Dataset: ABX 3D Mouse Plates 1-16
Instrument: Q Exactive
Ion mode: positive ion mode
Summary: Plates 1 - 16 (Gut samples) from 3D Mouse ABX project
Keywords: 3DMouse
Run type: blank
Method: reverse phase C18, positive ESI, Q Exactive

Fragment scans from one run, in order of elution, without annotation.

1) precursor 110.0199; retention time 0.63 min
56.965 2
67.055 4
68.943 6
72.937 3
77.999 10
79.054 4
81.070 5
87.004 100
88.004 5
90.948 3
96.009 8
97.010 4
100.024 4
105.003 10

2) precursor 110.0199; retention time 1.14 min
67.055 3
67.935 4
68.943 5
72.938 4
77.999 6
79.054 2
81.070 7
86.007 3
87.004 100
88.004 4
90.948 3
93.045 4
96.009 10
105.003 9

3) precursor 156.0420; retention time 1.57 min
55.893 2
72.937 25
74.097 15
74.938 4
77.098 2
82.112 2
90.948 8
113.964 38
115.964 9
130.063 13
131.974 16
132.975 4
156.042 100

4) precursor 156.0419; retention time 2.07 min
72.937 32
74.097 12
74.938 4
90.948 13
96.969 4
113.963 39
114.966 6
115.964 13
130.063 11
131.974 15
132.976 4
133.974 3
156.042 100

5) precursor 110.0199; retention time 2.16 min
67.055 3
72.937 3
77.999 9
79.054 4
81.070 7
86.006 3
87.004 100
88.004 4
90.948 2
96.009 15
98.930 2
100.024 5
105.003 5

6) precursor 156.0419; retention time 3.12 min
72.937 44
73.938 6
74.097 20
74.938 5
90.948 12
108.959 4
113.964 54
114.966 7
115.964 18
130.063 11
131.974 25
132.977 3
133.975 6
156.042 100

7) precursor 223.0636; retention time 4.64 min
53.018 30
54.897 37
58.066 38
176.981 80
199.997 61
223.063 100

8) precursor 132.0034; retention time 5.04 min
62.930 7
67.923 5
72.937 36
73.938 6
88.004 15
89.002 11
90.948 9
97.009 12
99.003 48
100.024 6
105.070 10
113.963 30
121.966 8
122.019 100

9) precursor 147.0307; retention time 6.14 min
56.965 1
64.928 2
97.008 4
105.954 1
119.086 1
122.019 5
123.964 13
124.015 100
130.029 1
142.025 12
147.031 3

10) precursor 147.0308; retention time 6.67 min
64.928 4
97.008 3
105.954 2
119.085 1
122.019 4
123.964 22
124.015 100
125.018 1
130.029 2
142.026 12
147.031 3

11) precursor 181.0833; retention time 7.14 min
56.965 25
57.935 5
97.991 8
98.961 7
113.964 5
116.002 6
116.972 100
121.101 4
123.042 16
123.080 11
139.988 26
140.068 12
148.961 5
181.084 14

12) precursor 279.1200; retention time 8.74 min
51.933 5
64.977 7
72.966 5
75.883 6
123.042 8
186.211 7
221.114 25
279.120 100

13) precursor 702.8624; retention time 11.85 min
69.969 3
75.087 3
90.977 48
158.964 58
226.951 100
330.660 3
362.926 13
566.752 4

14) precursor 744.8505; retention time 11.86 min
60.013 5
64.978 55
74.944 6
82.101 6
90.976 7
200.952 100
336.927 34
404.914 8
484.848 6
597.332 8

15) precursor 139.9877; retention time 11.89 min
57.935 14
72.937 2
74.097 11
98.961 9
113.964 3
114.089 1
115.964 1
116.972 100
117.975 1
118.967 2
131.974 1
139.988 4

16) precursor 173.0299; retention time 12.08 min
89.940 3
90.903 24
99.003 10
122.019 57
125.961 3
130.966 5
131.930 18
131.974 5
132.003 13
148.977 17
149.940 62
150.014 100
150.965 3
167.951 5

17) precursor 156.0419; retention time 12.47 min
72.937 69
73.938 7
74.097 14
74.938 5
90.948 20
113.964 86
114.948 4
114.966 13
115.964 15
130.063 11
131.974 41
132.976 3
133.975 3
156.042 100
